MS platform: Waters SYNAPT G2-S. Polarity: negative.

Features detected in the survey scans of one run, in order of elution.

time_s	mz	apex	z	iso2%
407	728.846	2.3e2	-	-
407	116.928	2.1e2	-	-
407	596.847	2.1e2	-	-
408	382.895	6.1e2	-	-
408	285.039	3.6e2	-	-
408	398.900	3.2e2	-	-
408	146.939	2.5e2	-	-
409	113.989	3.5e2	-	-
409	295.114	2.9e2	-	-
409	244.887	2.8e2	-	-
409	256.909	2.7e2	-	-
409	344.875	2.4e2	-	-
409	662.475	2.1e2	-	-
410	834.520	6.7e2	-	-
410	162.955	2.0e2	-	-
411	582.242	1.3e3	-	-
411	906.210	1.3e3	-	-
411	201.113	1.2e3	-	-
411	223.095	7.8e2	-	-
411	520.269	5.5e2	-	-
411	313.119	3.5e2	-	-
411	125.097	2.3e2	-	-
412	1104.550	3.2e2	-	-
412	183.102	2.4e2	-	-
412	196.025	2.0e2	-	-
413	1035.556	1.4e3	-	-
413	734.215	1.0e3	-	-
413	708.213	7.2e2	-	-
413	279.122	3.7e2	-	-
413	301.128	2.9e2	-	-
413	811.524	2.9e2	-	-
414	666.222	1.4e3	-	-
414	536.265	1.4e3	1	-
414	780.213	1.3e3	-	-
414	712.226	1.2e3	-	-
414	285.076	1.2e3	-	-
414	303.086	8.9e2	-	-
414	802.197	7.5e2	-	-
414	645.245	4.6e2	-	-
414	304.613	2.3e2	-	-
